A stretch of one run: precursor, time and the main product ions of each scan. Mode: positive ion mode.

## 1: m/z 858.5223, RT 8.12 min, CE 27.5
184.074: 100%
185.078: 21%
283.020: 10%
186.079: 7%
86.097: 5%

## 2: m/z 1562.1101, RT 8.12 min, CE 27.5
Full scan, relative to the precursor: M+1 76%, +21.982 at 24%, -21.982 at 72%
184.074: 100%
621.483: 10%
146.982: 10%
720.461: 9%
1022.155: 8%
778.415: 8%
932.115: 8%
1208.680: 8%
631.669: 8%
595.646: 7%
452.398: 7%
205.037: 5%
259.085: 5%
188.352: 5%

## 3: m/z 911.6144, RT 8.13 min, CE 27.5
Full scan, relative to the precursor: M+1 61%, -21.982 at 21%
911.618: 100%
91.950: 27%
91.956: 6%
89.060: 5%
248.057: 4%
116.906: 3%
121.159: 3%
99.104: 3%

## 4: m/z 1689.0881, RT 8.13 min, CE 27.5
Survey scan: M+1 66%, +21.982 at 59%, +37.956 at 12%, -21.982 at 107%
621.489: 100%
184.074: 72%
146.982: 68%
745.477: 45%
804.547: 30%
205.953: 19%
281.921: 19%
258.162: 19%
160.525: 14%
146.621: 14%
123.007: 13%

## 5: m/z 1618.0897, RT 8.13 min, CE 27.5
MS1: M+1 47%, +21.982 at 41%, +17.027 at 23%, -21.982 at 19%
184.074: 100%
503.889: 6%
384.287: 5%
527.629: 5%
146.982: 5%
185.078: 5%
212.603: 4%
214.209: 4%

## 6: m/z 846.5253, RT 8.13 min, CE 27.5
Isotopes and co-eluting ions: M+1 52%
146.982: 100%
595.469: 74%
86.097: 42%
91.952: 30%
719.459: 29%
778.536: 24%
573.487: 23%
184.074: 20%
663.501: 12%
365.688: 8%
74.934: 7%

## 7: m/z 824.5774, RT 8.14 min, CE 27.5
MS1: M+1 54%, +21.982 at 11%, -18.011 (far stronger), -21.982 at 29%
184.074: 100%
91.949: 8%
86.097: 5%
104.107: 4%
91.955: 4%

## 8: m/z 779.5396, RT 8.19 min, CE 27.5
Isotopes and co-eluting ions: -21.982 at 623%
146.982: 100%
596.475: 59%
184.074: 39%
86.097: 34%
574.494: 19%
720.467: 9%
595.472: 9%
147.986: 5%
779.534: 5%
87.100: 5%
91.952: 4%

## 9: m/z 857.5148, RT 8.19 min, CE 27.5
184.074: 100%
185.078: 11%
283.020: 5%
86.097: 5%

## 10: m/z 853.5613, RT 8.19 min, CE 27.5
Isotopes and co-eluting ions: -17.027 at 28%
184.074: 100%
91.953: 53%
91.948: 38%
146.983: 32%
670.485: 29%
383.050: 24%
147.857: 23%
86.097: 20%
195.808: 19%

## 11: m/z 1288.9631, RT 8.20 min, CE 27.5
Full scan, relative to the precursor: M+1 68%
146.982: 100%
621.484: 78%
91.952: 72%
745.475: 45%
804.552: 25%
198.947: 23%
565.847: 22%
89.921: 21%
251.196: 19%
195.943: 18%

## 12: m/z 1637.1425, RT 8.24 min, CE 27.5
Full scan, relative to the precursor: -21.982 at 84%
184.074: 100%
928.572: 22%
519.662: 16%
259.841: 13%
231.557: 13%
146.981: 12%
160.234: 10%
168.436: 9%

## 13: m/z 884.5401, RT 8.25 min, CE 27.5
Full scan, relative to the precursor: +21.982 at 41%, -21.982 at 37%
184.074: 100%
283.021: 77%
633.491: 43%
146.983: 26%
91.954: 18%
185.078: 15%
186.079: 13%
301.951: 10%
421.373: 9%
367.300: 9%

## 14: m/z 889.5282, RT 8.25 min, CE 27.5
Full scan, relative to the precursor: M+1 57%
621.483: 100%
91.953: 91%
146.982: 82%
804.539: 45%
745.475: 35%
182.828: 24%
201.909: 23%
86.097: 23%
195.160: 23%
68.917: 19%

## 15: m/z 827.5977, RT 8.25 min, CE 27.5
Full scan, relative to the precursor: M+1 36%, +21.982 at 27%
184.074: 100%
91.949: 10%
185.077: 9%
86.097: 6%
362.283: 4%

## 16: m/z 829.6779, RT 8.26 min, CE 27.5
646.491: 100%
146.982: 85%
184.074: 83%
86.097: 41%
624.509: 12%
91.952: 10%
645.483: 9%
770.477: 8%
87.100: 5%
95.086: 4%
81.070: 4%

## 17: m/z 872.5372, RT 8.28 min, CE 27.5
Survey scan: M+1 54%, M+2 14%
621.488: 100%
146.982: 89%
86.097: 36%
745.480: 28%
599.502: 22%
91.953: 18%
804.553: 17%
69.054: 6%
91.947: 5%

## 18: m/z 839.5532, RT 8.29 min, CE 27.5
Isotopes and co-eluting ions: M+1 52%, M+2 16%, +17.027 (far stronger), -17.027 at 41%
91.950: 100%
146.983: 21%
182.901: 18%
256.027: 16%
533.982: 15%
75.027: 12%

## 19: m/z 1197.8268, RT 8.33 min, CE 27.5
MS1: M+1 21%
565.235: 100%
564.234: 98%
91.953: 85%
219.175: 75%
733.424: 74%
677.362: 68%
220.178: 67%
676.362: 64%
620.300: 61%
621.298: 45%
563.228: 45%
678.364: 38%
734.420: 38%
732.415: 36%
566.237: 32%
675.353: 27%
146.982: 26%
901.601: 25%
622.297: 24%
789.481: 23%
845.545: 23%
731.299: 21%
619.294: 21%
846.546: 20%
902.615: 17%
221.183: 16%
471.238: 16%
416.182: 15%
888.170: 15%
163.113: 15%
131.932: 11%
96.126: 11%

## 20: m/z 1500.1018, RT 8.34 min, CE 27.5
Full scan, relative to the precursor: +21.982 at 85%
184.074: 100%
185.078: 6%

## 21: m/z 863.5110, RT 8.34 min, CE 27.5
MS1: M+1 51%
595.471: 100%
146.982: 97%
778.537: 39%
91.949: 33%
86.097: 29%
199.217: 19%
320.123: 18%
144.166: 16%
98.029: 16%
62.004: 14%

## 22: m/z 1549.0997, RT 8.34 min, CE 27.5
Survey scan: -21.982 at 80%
146.983: 100%
184.074: 80%
621.495: 79%
583.472: 73%
819.533: 48%
595.467: 47%
622.490: 46%
888.623: 46%
436.986: 42%
613.586: 39%
714.502: 38%
156.560: 26%
116.575: 24%

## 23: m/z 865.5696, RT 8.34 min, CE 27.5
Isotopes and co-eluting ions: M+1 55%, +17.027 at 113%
91.952: 100%
711.812: 31%
113.711: 28%
74.653: 25%
69.942: 23%
66.663: 22%
71.632: 19%

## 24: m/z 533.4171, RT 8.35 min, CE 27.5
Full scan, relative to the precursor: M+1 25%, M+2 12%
533.420: 100%
91.952: 27%
388.469: 15%
115.117: 14%
230.927: 14%
114.872: 12%
51.900: 12%
59.009: 10%

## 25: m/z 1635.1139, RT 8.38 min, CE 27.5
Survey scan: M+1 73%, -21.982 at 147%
645.488: 100%
646.491: 58%
769.481: 34%
146.982: 22%
770.483: 20%
828.554: 18%
829.558: 12%
623.506: 10%
624.509: 5%
198.089: 4%

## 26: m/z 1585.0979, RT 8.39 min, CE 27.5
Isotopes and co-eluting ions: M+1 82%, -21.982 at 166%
645.488: 100%
595.472: 72%
646.491: 70%
146.982: 56%
596.475: 47%
769.482: 40%
770.486: 27%
719.466: 23%
778.535: 18%
829.552: 18%
828.550: 16%
720.466: 16%
184.074: 13%
779.545: 12%
198.090: 11%
666.488: 10%
573.494: 10%
542.493: 9%
543.500: 9%
647.500: 8%
623.508: 7%
645.589: 6%
624.514: 5%
923.196: 5%

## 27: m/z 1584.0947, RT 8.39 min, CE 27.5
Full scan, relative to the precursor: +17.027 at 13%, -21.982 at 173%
645.487: 100%
595.472: 60%
769.482: 37%
146.982: 36%
828.555: 23%
719.464: 21%
542.494: 17%
778.534: 16%
646.499: 12%
623.502: 11%
666.490: 8%
667.491: 8%
184.074: 8%
573.491: 7%
543.499: 7%
770.489: 5%
198.090: 5%
647.497: 5%
829.566: 4%
645.379: 4%

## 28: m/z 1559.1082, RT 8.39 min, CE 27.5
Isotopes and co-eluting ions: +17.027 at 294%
645.485: 100%
542.498: 93%
184.075: 78%
146.982: 77%
646.492: 69%
666.489: 69%
725.567: 63%
543.496: 49%
769.483: 44%
596.482: 38%
647.509: 37%
595.475: 36%
667.494: 32%
770.493: 28%
1085.108: 28%
650.950: 26%
831.966: 25%
613.711: 24%
366.443: 24%
831.717: 24%
335.772: 21%
414.069: 20%
378.285: 19%
240.065: 17%
149.255: 16%

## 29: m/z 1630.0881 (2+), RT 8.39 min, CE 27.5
645.489: 100%
769.478: 56%
828.555: 51%
1572.345: 35%
582.560: 33%
665.380: 27%
597.321: 26%
395.116: 25%

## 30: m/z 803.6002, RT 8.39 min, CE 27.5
184.074: 100%
185.077: 11%
91.949: 7%
146.982: 7%
91.954: 4%
86.097: 4%

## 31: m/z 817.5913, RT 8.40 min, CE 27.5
184.074: 100%
91.950: 12%
185.078: 12%
86.097: 9%
431.079: 4%

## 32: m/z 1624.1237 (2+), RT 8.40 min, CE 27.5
645.488: 100%
769.482: 59%
646.490: 54%
828.555: 53%
829.559: 38%
770.489: 27%
806.575: 18%
550.335: 16%
647.498: 14%
771.490: 13%
623.508: 12%
621.489: 11%
830.571: 11%
807.584: 9%
804.554: 8%
478.332: 7%
745.482: 7%
1161.093: 7%
1554.584: 7%
772.511: 6%
1702.064: 6%
887.560: 6%
624.517: 6%
503.174: 5%
595.468: 5%
322.789: 5%
397.602: 4%
363.405: 4%

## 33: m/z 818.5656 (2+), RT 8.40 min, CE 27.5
184.074: 100%

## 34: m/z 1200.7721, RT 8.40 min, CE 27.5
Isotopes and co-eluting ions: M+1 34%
91.950: 100%
1200.759: 53%
146.982: 47%
645.486: 37%
91.956: 35%
769.484: 21%
473.101: 19%
161.843: 17%
172.999: 17%
87.910: 16%

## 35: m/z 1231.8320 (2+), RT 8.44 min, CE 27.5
645.488: 100%
769.481: 48%
828.554: 35%
646.491: 30%
770.487: 17%
829.561: 13%
623.505: 11%

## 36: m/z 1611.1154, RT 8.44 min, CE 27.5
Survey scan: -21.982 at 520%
184.074: 100%
645.488: 11%
646.495: 8%
146.982: 7%
806.573: 5%
769.486: 5%
125.000: 4%

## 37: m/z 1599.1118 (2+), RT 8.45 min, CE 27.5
645.488: 100%
769.481: 83%
828.555: 59%
646.492: 41%
666.485: 38%
725.563: 35%
770.488: 31%
1634.910: 25%
610.492: 25%
542.493: 25%
609.487: 21%
1149.071: 20%
689.158: 20%
1032.989: 19%
959.519: 18%

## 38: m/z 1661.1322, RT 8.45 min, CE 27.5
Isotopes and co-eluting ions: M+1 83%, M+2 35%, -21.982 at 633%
645.490: 100%
671.498: 79%
646.491: 71%
672.510: 58%
146.982: 39%
769.486: 37%
795.493: 24%
854.570: 18%
1473.567: 18%
770.478: 17%
1086.075: 16%
796.497: 15%
184.074: 14%
884.995: 12%
448.754: 11%
253.271: 10%
199.599: 10%
227.282: 9%
225.780: 9%
230.228: 9%
181.067: 8%
131.359: 7%

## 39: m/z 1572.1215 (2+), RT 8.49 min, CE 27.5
645.487: 100%
828.552: 62%
769.483: 61%
666.483: 47%
542.493: 44%
806.566: 28%
725.558: 27%
829.564: 20%
646.494: 18%
667.492: 16%
550.334: 15%
623.507: 12%
1846.562: 9%
770.486: 9%
726.564: 9%
1201.091: 7%
583.469: 6%
358.414: 6%
314.028: 5%
395.489: 5%
244.772: 5%

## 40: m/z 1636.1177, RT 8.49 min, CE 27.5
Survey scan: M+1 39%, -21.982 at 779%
645.488: 100%
646.491: 92%
184.074: 46%
146.982: 40%
647.495: 40%
770.483: 35%
769.482: 31%
828.550: 21%
829.560: 21%
771.488: 16%
623.504: 11%
830.566: 10%
198.090: 9%
624.509: 9%
513.241: 4%

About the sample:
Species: Mus musculus
Instrument: Thermo Q Exactive Orbitrap
This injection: treatment: dimethyl fumarate; medium: linoleic acid-enriched diet; material: blood plasma; sample source: Plasma; chromatography: Reversed phase; Thermo Acclaim C30 (150 x 2.1mm,3um); diet: LA
Data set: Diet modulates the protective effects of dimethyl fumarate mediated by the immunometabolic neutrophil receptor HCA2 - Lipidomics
